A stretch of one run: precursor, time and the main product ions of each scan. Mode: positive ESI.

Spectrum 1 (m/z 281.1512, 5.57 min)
m/z 53.0302: 47; 121.0600: 45; 136.1142: 49; 151.1475: 52; 161.1351: 50; 163.1499: 48; 179.1421: 76; 209.1502: 58; 211.0656: 50; 211.1573: 50; 233.2219: 46; 244.1290: 52; 261.2089: 69; 279.2259: 100.

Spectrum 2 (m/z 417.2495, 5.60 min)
m/z 179.0657: 68; 221.1120: 100; 222.1142: 16; 233.1134: 48; 245.1129: 26; 273.1461: 16; 285.1435: 23; 291.1198: 39; 299.1593: 50; 313.1356: 16; 331.1487: 17; 373.1978: 32; 383.2181: 21; 417.2551: 18.

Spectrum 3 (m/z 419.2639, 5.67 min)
m/z 179.0671: 12; 221.1126: 100; 222.1163: 14; 245.1137: 43; 246.1178: 14; 290.1280: 13; 331.1429: 14; 332.1582: 16; 371.1750: 13; 373.1971: 90; 374.1993: 27; 383.2208: 27; 385.2332: 28; 417.2238: 12.

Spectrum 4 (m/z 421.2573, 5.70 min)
m/z 199.0728: 26; 221.1134: 100; 222.1200: 20; 245.1138: 64; 261.1429: 29; 262.1519: 22; 277.2104: 16; 315.2010: 18; 343.2181: 21; 351.1862: 18; 373.1977: 90; 374.1999: 29; 385.2339: 26; 419.2372: 72.

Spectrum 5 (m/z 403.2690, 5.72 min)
m/z 167.0685: 26; 179.0683: 37; 207.0959: 17; 219.0997: 46; 220.1047: 25; 231.1355: 16; 237.1115: 17; 274.1529: 100; 275.1579: 26; 291.1556: 26; 315.1547: 84; 316.1629: 24; 385.2340: 19; 401.2267: 16.

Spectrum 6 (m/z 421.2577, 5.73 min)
m/z 108.0186: 27; 178.1034: 33; 200.0964: 26; 221.1144: 69; 245.1140: 73; 247.1309: 34; 261.1422: 100; 262.1461: 39; 269.1122: 31; 321.1475: 36; 333.1701: 45; 355.1921: 35; 373.1940: 40; 419.2415: 82.

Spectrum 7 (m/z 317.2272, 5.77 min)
m/z 133.0972: 51; 143.0906: 27; 145.1026: 43; 151.1107: 71; 161.0918: 27; 163.1106: 46; 201.1274: 31; 223.1729: 49; 248.1440: 28; 283.2028: 52; 301.2165: 100; 314.6935: 30; 315.1565: 37; 315.1974: 55.

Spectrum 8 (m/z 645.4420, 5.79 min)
m/z 176.1135: 2; 195.0969: 3; 207.0990: 27; 211.0657: 3; 247.1273: 14; 317.2077: 15; 318.2112: 4; 331.1837: 7; 332.1906: 4; 333.1676: 6; 335.2179: 100; 336.2189: 20; 337.2215: 3; 351.1777: 4.

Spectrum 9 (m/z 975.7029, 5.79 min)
m/z 211.0622: 17; 229.0743: 18; 247.0829: 15; 251.0921: 18; 333.1715: 100; 334.1750: 30; 351.1827: 52; 357.2011: 17; 369.1924: 19; 395.1757: 20; 423.2051: 18; 505.2802: 31; 517.2834: 21; 645.4088: 18.

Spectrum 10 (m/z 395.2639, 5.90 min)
m/z 194.1269: 38; 207.0972: 22; 235.1301: 80; 236.1357: 21; 249.1450: 33; 250.1471: 38; 307.1500: 77; 321.2351: 21; 346.2408: 28; 361.2346: 100; 362.2355: 21; 364.2771: 28; 377.2312: 27; 393.2091: 23.

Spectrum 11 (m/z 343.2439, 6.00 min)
m/z 105.0663: 27; 121.0622: 30; 125.0539: 24; 129.0697: 43; 135.0759: 24; 239.1866: 26; 257.1890: 51; 271.2053: 32; 299.1951: 35; 302.1153: 25; 303.2383: 33; 325.2095: 49; 327.2270: 64; 341.2044: 100.

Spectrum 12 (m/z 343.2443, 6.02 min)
m/z 120.0635: 48; 143.0897: 54; 161.1048: 59; 161.1356: 50; 169.1001: 48; 187.1097: 77; 199.1119: 90; 209.0974: 52; 213.1692: 56; 220.1384: 49; 262.2183: 55; 299.1953: 60; 325.2092: 100; 341.2056: 51.

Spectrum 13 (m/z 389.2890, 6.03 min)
m/z 120.0853: 68; 129.0833: 72; 147.1259: 100; 149.1340: 71; 171.1260: 72; 177.0661: 71; 188.0119: 72; 223.0271: 74; 233.1563: 85; 260.2046: 68; 301.2580: 72; 305.2508: 69; 331.1667: 85; 343.2222: 96.

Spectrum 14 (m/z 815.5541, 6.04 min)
m/z 179.0652: 15; 180.0703: 5; 217.1191: 5; 219.0985: 33; 331.1490: 26; 333.1588: 5; 385.2343: 8; 386.2343: 9; 401.2290: 6; 419.2387: 100; 420.2410: 21; 421.2393: 7; 422.2305: 6; 423.2090: 7.

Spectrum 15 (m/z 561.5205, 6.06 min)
m/z 97.0996: 65; 119.0841: 99; 121.0951: 97; 133.1019: 54; 135.0818: 60; 149.1292: 57; 167.1451: 100; 179.1752: 58; 229.1995: 66; 262.7472: 57; 305.1743: 55; 359.1939: 59; 381.2108: 64; 543.4847: 71.

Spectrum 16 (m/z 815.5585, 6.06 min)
m/z 175.0725: 4; 179.0667: 15; 187.0670: 4; 199.0724: 5; 219.1003: 7; 220.0987: 5; 273.1416: 5; 287.1591: 8; 314.1442: 10; 331.1497: 31; 385.2328: 8; 419.2389: 100; 420.2410: 26; 421.2430: 5.

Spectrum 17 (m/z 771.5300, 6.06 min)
m/z 147.1163: 33; 176.0770: 31; 179.0667: 80; 331.1453: 36; 341.1762: 31; 377.2302: 36; 389.2894: 32; 390.2739: 43; 392.1456: 40; 403.2501: 100; 419.2380: 64; 421.2303: 36; 439.2476: 36; 769.4822: 33.

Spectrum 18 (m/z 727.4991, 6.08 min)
m/z 133.0663: 30; 151.0090: 33; 191.0396: 31; 199.1400: 31; 236.1349: 32; 343.2218: 43; 361.2297: 53; 378.2438: 32; 389.2693: 100; 390.2657: 51; 391.1923: 32; 395.2392: 29; 505.3376: 33; 614.3940: 34.

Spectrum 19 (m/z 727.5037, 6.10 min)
m/z 177.0874: 49; 185.1196: 50; 199.0728: 57; 231.0128: 58; 317.1318: 51; 325.1711: 49; 341.1839: 49; 374.1561: 59; 383.1956: 50; 384.2186: 53; 385.2313: 63; 395.2371: 100; 417.0848: 49; 589.3713: 50.

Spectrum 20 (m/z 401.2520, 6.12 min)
m/z 159.1114: 8; 179.0657: 27; 189.0908: 10; 219.0986: 19; 228.1459: 9; 269.1501: 19; 272.1396: 11; 275.1230: 33; 313.1426: 11; 321.2377: 100; 322.2408: 36; 383.2193: 10; 385.2232: 11; 399.2119: 11.

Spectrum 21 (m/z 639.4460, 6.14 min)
m/z 91.0617: 78; 165.9969: 73; 219.0219: 73; 231.1004: 87; 253.1619: 71; 253.2116: 80; 299.2784: 73; 301.1752: 73; 301.2189: 74; 321.2350: 81; 343.2160: 100; 361.2391: 86; 463.2859: 75; 532.2151: 77.

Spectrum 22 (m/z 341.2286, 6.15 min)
m/z 135.0781: 73; 139.1143: 51; 147.0814: 56; 149.0926: 56; 179.1004: 49; 229.1709: 49; 239.1816: 68; 240.2200: 64; 245.0906: 48; 258.1543: 65; 301.1384: 100; 303.2258: 52; 305.2457: 51; 319.1985: 53.

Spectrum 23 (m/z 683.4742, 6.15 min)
m/z 123.0455: 49; 145.1009: 60; 169.1011: 52; 189.0557: 51; 257.1091: 100; 315.1919: 56; 345.2466: 79; 346.2409: 64; 367.6775: 54; 382.2488: 54; 385.3017: 58; 389.2613: 75; 470.7479: 58; 479.7772: 55.

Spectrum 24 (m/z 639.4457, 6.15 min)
m/z 131.0831: 58; 151.1141: 56; 173.1025: 69; 251.1349: 66; 261.1910: 56; 296.1668: 60; 301.1373: 100; 343.2133: 59; 351.2338: 59; 360.2014: 57; 465.2711: 57; 548.2552: 64; 553.2982: 84; 553.9977: 58.

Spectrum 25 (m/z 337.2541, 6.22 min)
m/z 149.0912: 95; 177.1212: 100; 178.1187: 14; 194.1237: 38; 195.0294: 21; 195.1375: 14; 213.0827: 13; 221.1144: 13; 223.1228: 16; 259.2771: 13; 263.1618: 19; 319.2209: 58; 320.2282: 17; 335.1245: 19.

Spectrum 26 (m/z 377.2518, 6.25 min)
m/z 117.0684: 45; 129.0687: 50; 145.1012: 53; 189.0880: 46; 195.0334: 48; 234.1578: 43; 235.1205: 48; 239.1845: 43; 243.1812: 42; 289.1389: 43; 299.1969: 50; 301.1413: 100; 361.2387: 74; 375.1829: 62.

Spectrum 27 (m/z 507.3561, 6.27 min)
m/z 141.0908: 73; 155.0640: 100; 189.1187: 64; 211.0589: 63; 239.0918: 64; 255.1025: 74; 269.1312: 67; 309.2486: 62; 317.1029: 79; 345.1246: 62; 412.6977: 62; 441.2350: 67; 505.2648: 64; 505.3316: 63.

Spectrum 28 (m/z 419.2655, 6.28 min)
m/z 167.0652: 13; 179.0681: 63; 221.1144: 62; 233.1137: 100; 234.1175: 25; 247.1290: 16; 259.1304: 29; 273.1102: 13; 275.1609: 23; 287.1589: 34; 291.1201: 79; 331.1513: 25; 385.2352: 44; 419.2714: 12.

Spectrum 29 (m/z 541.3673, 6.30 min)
m/z 113.0592: 49; 119.0842: 48; 130.0712: 47; 245.1065: 48; 259.0800: 100; 275.1365: 48; 357.2841: 57; 368.1169: 57; 411.1994: 57; 459.0973: 53; 473.2391: 63; 500.7223: 57; 522.3416: 51; 529.3702: 69.

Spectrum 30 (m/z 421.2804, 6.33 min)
m/z 135.0388: 20; 207.0961: 12; 221.1133: 100; 233.1131: 32; 245.1141: 12; 247.1262: 23; 275.1597: 42; 291.1191: 32; 315.1621: 16; 333.1635: 33; 385.2321: 12; 386.2339: 20; 387.2439: 11; 419.2735: 44.

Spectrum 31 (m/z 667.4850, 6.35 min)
m/z 211.0629: 75; 212.0625: 13; 229.0701: 39; 230.0747: 10; 247.0867: 11; 335.1876: 100; 336.1876: 18; 341.1969: 11; 353.1992: 58; 354.1956: 20; 369.1810: 12; 371.2064: 15; 383.1730: 24; 507.3038: 14.

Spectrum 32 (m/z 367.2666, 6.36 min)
m/z 166.0932: 5; 177.1250: 19; 185.1223: 5; 207.0968: 100; 208.1003: 7; 211.0614: 8; 213.1079: 7; 248.1507: 6; 277.2102: 7; 301.2147: 7; 319.2212: 29; 320.2228: 8; 337.2318: 8; 365.2133: 6.

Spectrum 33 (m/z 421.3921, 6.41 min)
m/z 175.1493: 15; 221.1126: 61; 263.2354: 27; 280.2439: 15; 291.1167: 18; 333.1662: 56; 334.1743: 16; 385.2339: 37; 386.2372: 16; 403.3554: 77; 404.3542: 20; 405.3730: 44; 406.3761: 26; 419.2737: 100.

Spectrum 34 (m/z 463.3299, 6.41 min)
m/z 105.0684: 30; 127.0340: 28; 133.1007: 27; 163.1117: 41; 188.0554: 27; 301.2476: 35; 323.1374: 49; 335.1818: 44; 409.3488: 31; 427.3401: 44; 429.3299: 40; 447.3485: 52; 449.3618: 30; 460.3932: 100.

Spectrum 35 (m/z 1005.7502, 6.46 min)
m/z 197.0510: 40; 211.0622: 67; 229.0743: 62; 255.0853: 55; 335.1892: 100; 341.2042: 43; 353.1980: 54; 359.1931: 53; 377.1975: 37; 667.4445: 43; 689.4305: 86; 690.4248: 42; 691.4413: 46; 695.4427: 91.

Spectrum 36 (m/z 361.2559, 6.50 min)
m/z 193.0813: 100; 194.0869: 18; 214.1760: 10; 217.0791: 12; 229.0802: 57; 233.1099: 14; 304.2712: 11; 315.1940: 13; 319.2180: 16; 341.2061: 25; 343.2224: 20; 347.2693: 12; 354.1947: 15; 359.2173: 29.

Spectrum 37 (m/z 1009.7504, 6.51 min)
m/z 197.0444: 17; 215.0623: 21; 217.0812: 37; 229.0794: 40; 335.1884: 16; 336.1903: 15; 341.2030: 65; 359.2145: 51; 381.1987: 15; 385.1752: 16; 692.4474: 18; 695.4443: 100; 696.4411: 40; 697.4537: 32.

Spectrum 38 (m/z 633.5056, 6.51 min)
m/z 207.0979: 5; 319.2234: 100; 320.2275: 20; 321.2289: 3; 337.2322: 12; 338.2377: 3.

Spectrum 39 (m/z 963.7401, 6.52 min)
m/z 195.0838: 8; 335.1884: 100; 336.1919: 13; 341.2045: 37; 353.1995: 44; 354.2034: 8; 367.1955: 10; 371.2084: 9; 507.2983: 31; 631.4263: 17; 632.4238: 10; 649.4324: 47; 650.4365: 27; 655.4473: 13.

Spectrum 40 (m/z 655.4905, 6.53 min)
m/z 207.0979: 88; 208.1010: 33; 209.1042: 5; 229.0777: 3; 319.2243: 9; 320.2263: 5; 337.2329: 100; 338.2371: 71; 339.2394: 13; 340.2507: 4; 341.2049: 24; 342.2102: 6; 343.2255: 3; 361.2312: 3.

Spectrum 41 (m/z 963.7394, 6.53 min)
m/z 335.1883: 100; 336.1916: 25; 341.2051: 44; 353.1973: 56; 354.2017: 10; 368.1908: 9; 491.3231: 14; 507.2953: 27; 508.2990: 14; 631.4208: 29; 632.4280: 9; 649.4340: 60; 650.4393: 25; 655.4479: 11.

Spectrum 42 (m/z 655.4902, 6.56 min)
m/z 207.0957: 65; 208.1008: 43; 274.1302: 9; 319.2184: 10; 335.1893: 11; 337.2316: 96; 338.2352: 100; 339.2386: 17; 341.2036: 56; 342.2102: 12; 343.2210: 19; 359.2140: 11; 360.2298: 13; 653.4083: 11.

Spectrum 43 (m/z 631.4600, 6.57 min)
m/z 167.0677: 8; 279.2218: 8; 292.1252: 8; 315.1919: 10; 319.2218: 100; 320.2232: 23; 335.1865: 10; 336.2128: 7; 337.2289: 11; 357.3288: 8; 362.9187: 8; 371.2123: 8; 503.3572: 8; 629.2903: 9.

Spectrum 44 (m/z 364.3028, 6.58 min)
m/z 109.0486: 100; 171.0778: 47; 193.1445: 67; 203.1447: 56; 210.1455: 68; 222.1480: 88; 239.1783: 57; 286.3093: 72; 317.2113: 69; 319.2275: 50; 344.2924: 87; 346.2692: 93; 347.2717: 49; 362.3127: 79.

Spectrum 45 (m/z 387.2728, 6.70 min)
m/z 216.1144: 32; 231.1354: 37; 232.1333: 39; 272.1729: 55; 273.1824: 41; 313.1745: 35; 319.1809: 33; 335.6769: 31; 341.2102: 85; 342.2114: 33; 359.2170: 43; 385.1782: 33; 385.2355: 36; 385.2923: 100.

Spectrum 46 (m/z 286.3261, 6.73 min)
m/z 109.1032: 100; 111.0809: 73; 117.0665: 73; 144.8441: 71; 154.1290: 67; 175.1040: 70; 185.8218: 62; 186.9358: 53; 266.2520: 56; 268.2901: 58; 283.2512: 80.

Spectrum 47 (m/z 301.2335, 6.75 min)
m/z 117.0682: 47; 141.0700: 48; 145.0991: 58; 147.1123: 59; 157.0983: 44; 159.1151: 57; 171.1158: 76; 173.1299: 50; 195.1148: 40; 227.1461: 40; 237.1601: 42; 239.1752: 43; 255.1740: 85; 257.1879: 100.

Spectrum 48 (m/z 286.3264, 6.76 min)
m/z 100.8997: 64; 133.1000: 100; 140.1139: 72; 167.0010: 63; 175.0037: 73; 189.0149: 75; 197.1313: 60; 225.1574: 66; 253.0787: 73; 254.2737: 61; 263.0925: 82; 268.2976: 91; 277.1673: 70; 284.3334: 88.

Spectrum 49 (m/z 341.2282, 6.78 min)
m/z 129.0609: 52; 147.1092: 56; 149.1343: 56; 151.1120: 66; 167.0012: 61; 169.1185: 62; 199.0420: 67; 199.1487: 57; 215.1618: 68; 227.1301: 52; 263.1413: 58; 279.2200: 53; 318.6859: 56; 338.7034: 100.

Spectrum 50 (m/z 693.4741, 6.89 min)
m/z 191.1033: 3; 192.1100: 5; 232.1423: 13; 233.1138: 9; 233.1447: 2; 249.1449: 5; 261.1454: 3; 273.1458: 21; 274.1474: 5; 341.2079: 6; 342.2120: 2; 359.2193: 100; 360.2221: 22; 361.2251: 3.

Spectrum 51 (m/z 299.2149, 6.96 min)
m/z 129.0685: 61; 143.0831: 93; 157.1004: 86; 159.1161: 63; 161.1306: 40; 171.1128: 67; 173.1256: 45; 182.1065: 44; 195.1110: 44; 209.1301: 47; 213.1604: 51; 228.1829: 64; 238.1641: 45; 255.1713: 100.

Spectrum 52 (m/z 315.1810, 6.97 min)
m/z 117.0682: 100; 119.0135: 67; 121.1017: 64; 143.0835: 70; 147.0797: 62; 149.0900: 64; 155.0825: 64; 161.0948: 78; 171.1133: 93; 173.0367: 74; 177.1319: 63; 178.0283: 65; 203.1449: 67; 277.2140: 93.

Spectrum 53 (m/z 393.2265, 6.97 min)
m/z 144.0493: 27; 151.0820: 25; 153.1071: 25; 173.1310: 26; 180.0443: 27; 196.1233: 26; 204.0821: 37; 254.7398: 26; 275.2018: 26; 315.1617: 100; 316.1664: 39; 317.1981: 30; 359.2344: 27; 385.1956: 25.

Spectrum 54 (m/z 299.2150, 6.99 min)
m/z 119.0827: 59; 131.0826: 96; 145.1010: 64; 147.0775: 65; 149.1291: 42; 169.1015: 51; 199.1119: 58; 201.1305: 46; 213.1611: 86; 227.1805: 69; 233.2169: 49; 255.1727: 100; 257.2455: 43; 265.2272: 44.

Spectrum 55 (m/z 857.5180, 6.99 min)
m/z 423.1690: 67; 549.2642: 68; 563.2784: 79; 621.2939: 76; 645.2849: 86; 646.2919: 79; 647.3009: 69; 659.3392: 100; 685.3502: 78; 691.3314: 68; 699.3647: 100; 700.3713: 73; 731.3895: 71; 813.4373: 62.

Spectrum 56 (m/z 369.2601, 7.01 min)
m/z 115.0572: 14; 137.0573: 23; 159.1227: 17; 181.1196: 14; 192.9867: 14; 197.1004: 16; 199.1455: 13; 205.0820: 23; 249.1855: 28; 277.1781: 100; 323.2218: 36; 349.2111: 13; 353.2174: 13; 367.1779: 14.

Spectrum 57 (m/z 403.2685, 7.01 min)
m/z 145.0954: 37; 181.0891: 49; 191.1028: 51; 213.1692: 38; 218.1242: 100; 219.0964: 38; 221.0873: 35; 235.1328: 36; 273.1426: 55; 276.2246: 37; 285.1463: 38; 303.1505: 40; 315.1538: 63; 320.1975: 35.

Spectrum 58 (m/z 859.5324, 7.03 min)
m/z 551.2868: 6; 581.2572: 7; 605.2587: 14; 645.3177: 5; 659.3351: 8; 660.3357: 5; 687.3272: 7; 715.3696: 6; 731.3569: 5; 767.3956: 5; 811.4141: 8; 813.4344: 13; 839.4483: 6; 857.4642: 100.

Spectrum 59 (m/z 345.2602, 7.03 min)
m/z 93.0688: 85; 95.0822: 71; 125.0918: 74; 175.0694: 71; 185.1194: 77; 187.0960: 100; 187.1151: 92; 213.1982: 79; 217.1307: 73; 225.0796: 74; 256.1845: 74; 282.9056: 73; 286.1858: 84; 343.2213: 74.

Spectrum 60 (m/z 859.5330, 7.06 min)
m/z 315.1025: 21; 343.1390: 25; 373.1094: 19; 385.1773: 24; 517.2693: 22; 589.2925: 25; 605.2501: 26; 623.3011: 21; 691.3414: 26; 699.3719: 20; 713.3842: 18; 727.3638: 21; 813.4417: 20; 857.4652: 100.

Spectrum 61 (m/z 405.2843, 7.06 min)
m/z 85.8785: 43; 108.0434: 41; 133.0871: 39; 245.2281: 41; 257.1064: 38; 264.1979: 41; 275.1287: 61; 275.1531: 38; 283.1571: 43; 316.2253: 74; 365.2282: 45; 386.2504: 38; 387.2568: 100; 403.2415: 78.

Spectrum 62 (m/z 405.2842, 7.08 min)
m/z 275.1288: 23; 275.2200: 34; 316.2278: 45; 317.2236: 28; 347.2214: 61; 348.2183: 29; 359.2148: 24; 360.2152: 17; 386.3023: 34; 387.2506: 100; 388.2570: 24; 389.2073: 26; 389.2712: 19; 403.2432: 39.

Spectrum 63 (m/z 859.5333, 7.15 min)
m/z 383.1668: 12; 403.2386: 9; 549.2729: 8; 565.2209: 10; 583.2715: 9; 623.3012: 8; 647.3071: 14; 659.3488: 10; 663.3424: 10; 733.3702: 15; 755.4024: 8; 773.4016: 18; 823.4540: 9; 857.4637: 100.

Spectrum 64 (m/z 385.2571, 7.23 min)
m/z 161.1298: 16; 218.1242: 16; 231.1328: 9; 244.1394: 10; 257.1507: 50; 258.1560: 9; 297.1784: 10; 298.1897: 100; 299.1913: 18; 316.1880: 8; 339.1936: 9; 365.2820: 16; 366.2867: 9; 367.2918: 10.

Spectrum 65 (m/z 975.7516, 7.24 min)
m/z 149.0503: 7; 287.1663: 8; 297.1737: 7; 355.2228: 7; 362.9230: 6; 403.2542: 6; 420.2626: 6; 421.2687: 19; 439.2827: 41; 440.2805: 13; 481.3275: 14; 499.3385: 100; 500.3419: 39; 501.3441: 8.

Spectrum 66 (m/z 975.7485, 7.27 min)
m/z 161.0189: 8; 161.0593: 8; 333.2490: 10; 355.2292: 7; 395.1506: 7; 421.2700: 13; 422.2575: 7; 439.2809: 17; 440.2834: 9; 461.2660: 6; 481.3267: 16; 482.3362: 9; 499.3378: 100; 500.3383: 40.

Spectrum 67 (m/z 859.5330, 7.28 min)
m/z 185.0392: 35; 303.0654: 24; 333.2047: 24; 383.1325: 28; 439.2800: 26; 485.1856: 24; 525.1957: 35; 525.2616: 35; 583.2691: 33; 621.2791: 28; 623.2966: 44; 659.3409: 26; 685.3131: 24; 857.4648: 100.

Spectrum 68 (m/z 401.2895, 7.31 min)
m/z 91.0500: 30; 141.0621: 30; 150.9523: 27; 178.0893: 28; 219.0977: 29; 248.0591: 31; 263.1142: 46; 279.0981: 28; 321.2482: 34; 381.3137: 34; 386.2470: 30; 399.2112: 36; 399.2509: 35; 399.3095: 100.

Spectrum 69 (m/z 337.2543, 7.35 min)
m/z 121.0609: 13; 133.0998: 14; 157.0938: 14; 193.1179: 15; 201.1448: 12; 222.1581: 36; 223.1620: 15; 235.1321: 14; 251.1573: 18; 263.1606: 100; 264.1616: 17; 275.1966: 23; 303.2328: 16; 319.2191: 17.

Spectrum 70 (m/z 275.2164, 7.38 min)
m/z 105.0672: 25; 119.0855: 50; 133.0993: 39; 145.0992: 31; 147.1132: 27; 159.1159: 45; 163.1121: 22; 185.1290: 40; 203.1414: 38; 219.1722: 28; 229.1908: 29; 239.1756: 35; 257.1894: 100; 258.1967: 27.

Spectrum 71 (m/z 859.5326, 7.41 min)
m/z 383.1811: 32; 385.2334: 100; 469.1992: 44; 567.2456: 47; 605.2543: 27; 649.3257: 33; 657.3491: 32; 663.8766: 28; 698.3958: 27; 701.3853: 89; 703.3893: 28; 727.3478: 31; 771.4291: 26; 857.4694: 38.

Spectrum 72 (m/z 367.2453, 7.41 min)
m/z 113.0528: 51; 117.0728: 62; 126.9709: 56; 143.0838: 80; 169.0779: 53; 186.1472: 51; 225.1275: 58; 240.1338: 57; 270.1510: 60; 275.1968: 57; 319.1656: 53; 328.7192: 63; 365.2269: 54; 365.2621: 100.

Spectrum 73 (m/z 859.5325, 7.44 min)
m/z 315.0994: 45; 373.1053: 35; 385.2303: 87; 581.2509: 51; 591.3078: 70; 605.3388: 40; 660.3917: 42; 661.3567: 37; 687.3396: 45; 701.3919: 100; 702.3851: 38; 815.4446: 39; 825.4810: 38; 857.4780: 57.

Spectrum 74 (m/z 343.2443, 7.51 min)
m/z 143.0792: 25; 149.0954: 16; 151.0680: 14; 153.0929: 12; 181.1014: 16; 185.1318: 16; 187.1549: 15; 197.1311: 18; 263.1782: 15; 281.1895: 18; 299.1997: 18; 308.6720: 13; 327.2368: 18; 341.1772: 100.

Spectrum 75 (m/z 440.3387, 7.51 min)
m/z 185.0775: 100; 186.0854: 42; 198.0896: 67; 217.0707: 49; 225.8122: 33; 233.1124: 71; 269.1717: 91; 284.1614: 40; 286.1816: 50; 301.1670: 45; 361.2315: 72; 362.2392: 52; 422.2940: 47; 438.3226: 33.

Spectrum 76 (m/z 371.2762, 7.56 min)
m/z 121.0401: 33; 134.0966: 29; 137.0629: 32; 204.1136: 48; 219.0936: 54; 221.1727: 37; 237.8994: 30; 243.2026: 29; 245.1111: 100; 258.1694: 40; 267.0744: 33; 277.1712: 81; 317.1748: 47; 369.2892: 30.

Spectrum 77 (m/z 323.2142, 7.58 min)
m/z 121.0954: 32; 131.0845: 51; 133.0941: 51; 144.0852: 33; 149.1331: 51; 169.0984: 34; 171.1015: 31; 173.1364: 35; 187.1503: 46; 190.9376: 33; 205.1214: 34; 257.1885: 70; 275.1995: 100; 303.2303: 37.

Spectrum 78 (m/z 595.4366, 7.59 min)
m/z 127.0380: 11; 135.1197: 10; 163.1573: 10; 249.1170: 11; 303.0982: 10; 303.1883: 13; 317.1775: 100; 318.1805: 15; 335.1937: 12; 336.1929: 13; 367.1927: 13; 414.0530: 10; 432.1884: 9; 553.1965: 10.

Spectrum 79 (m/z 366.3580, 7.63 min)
m/z 149.9493: 18; 222.1859: 18; 224.2024: 100; 225.1987: 22; 226.2171: 87; 227.2176: 26; 238.2140: 22; 240.1938: 68; 240.2298: 26; 242.2082: 41; 254.2098: 23; 256.2278: 18; 283.1387: 25; 305.2332: 18.

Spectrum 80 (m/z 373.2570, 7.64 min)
m/z 167.0677: 3; 176.0504: 3; 179.0673: 4; 205.0809: 11; 207.0846: 3; 248.0628: 3; 261.0849: 3; 295.2291: 3; 333.2415: 3; 344.3043: 4; 355.2213: 3; 371.1433: 5; 371.2540: 100; 373.2594: 10.

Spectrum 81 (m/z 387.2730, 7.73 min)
m/z 220.1421: 11; 234.1582: 6; 258.1562: 6; 259.1665: 53; 260.1693: 5; 299.1985: 11; 300.2055: 100; 301.2090: 23; 302.2137: 6; 317.2099: 7; 341.2066: 16; 350.3423: 7; 370.2438: 7; 385.2343: 5.

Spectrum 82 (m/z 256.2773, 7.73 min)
m/z 102.0930: 79; 119.0149: 85; 133.0207: 100; 158.1529: 96; 167.0373: 85; 167.1402: 92; 181.0961: 96; 188.0969: 81; 189.1602: 85; 196.0935: 81; 197.0171: 90; 204.9768: 94; 228.7589: 96; 254.1821: 96.

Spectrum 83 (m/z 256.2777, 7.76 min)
m/z 151.0777: 95; 169.0263: 77; 188.0910: 87; 191.2159: 77; 191.9984: 100; 193.1042: 86; 201.1619: 77; 205.1049: 86; 206.1180: 87; 217.1252: 76; 229.1403: 79; 235.9303: 81; 239.1451: 81; 240.2627: 84.

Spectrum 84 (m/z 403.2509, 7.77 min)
m/z 122.0520: 10; 153.0510: 9; 171.1132: 10; 177.1272: 9; 179.0954: 11; 233.0715: 9; 276.1512: 11; 276.1910: 100; 283.2811: 12; 288.9572: 10; 321.0854: 10; 328.3624: 9; 372.2490: 11; 375.7015: 10.

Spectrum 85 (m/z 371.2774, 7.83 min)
m/z 179.1163: 14; 189.1596: 14; 192.0420: 14; 193.1166: 14; 227.1444: 15; 255.2326: 14; 304.2010: 14; 307.2042: 14; 309.1892: 14; 315.1570: 14; 319.7023: 14; 326.2448: 15; 366.2360: 14; 369.2379: 100.

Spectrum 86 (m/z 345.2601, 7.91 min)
m/z 124.9338: 27; 129.0651: 39; 131.0820: 41; 143.0838: 50; 145.0973: 31; 147.1211: 28; 159.1167: 29; 175.1512: 29; 187.1097: 33; 251.2019: 39; 265.1900: 40; 301.2147: 100; 329.2465: 62; 343.2209: 32.

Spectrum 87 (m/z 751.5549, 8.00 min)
m/z 178.0943: 3; 218.1261: 10; 235.1271: 3; 247.1305: 5; 248.1313: 2; 258.1197: 2; 259.1290: 44; 260.1316: 8; 369.2383: 8; 387.2492: 100; 388.2512: 20; 389.2551: 4.

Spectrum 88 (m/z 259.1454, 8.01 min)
m/z 110.9760: 56; 137.9901: 71; 139.1099: 63; 148.0522: 62; 149.1353: 54; 177.0694: 56; 177.1715: 59; 188.0917: 66; 202.1073: 100; 206.0952: 63; 211.0159: 57; 211.1142: 61; 241.1434: 63; 256.2582: 75.

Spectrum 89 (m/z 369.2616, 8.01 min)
m/z 151.0337: 64; 184.1029: 64; 205.0536: 100; 207.0850: 63; 209.0430: 65; 247.1645: 58; 278.1890: 58; 290.1833: 61; 320.0627: 61; 330.2442: 92; 331.1382: 65; 352.3208: 62; 367.3653: 83; 367.7355: 58.

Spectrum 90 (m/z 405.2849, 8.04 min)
m/z 144.1115: 28; 147.0918: 29; 149.1362: 27; 157.1078: 27; 168.1343: 30; 185.1164: 28; 231.1196: 31; 265.1589: 32; 275.1078: 44; 278.1815: 31; 317.2064: 100; 318.2108: 69; 383.2062: 29; 403.2379: 33.

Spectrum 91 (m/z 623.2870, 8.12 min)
m/z 345.2419: 20; 349.2053: 16; 477.2207: 35; 478.2328: 24; 490.2429: 20; 491.2028: 100; 492.2092: 28; 501.2283: 17; 521.2136: 18; 536.2421: 85; 537.2405: 34; 547.2347: 18; 563.2262: 24; 564.2214: 21.

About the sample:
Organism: Cyanobacteria
MS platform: maXis
Preparation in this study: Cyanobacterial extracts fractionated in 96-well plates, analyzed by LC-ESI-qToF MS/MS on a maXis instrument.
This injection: method: LC-ESI-qToF MS/MS, maXis
Project: Cyanobacteria
Repository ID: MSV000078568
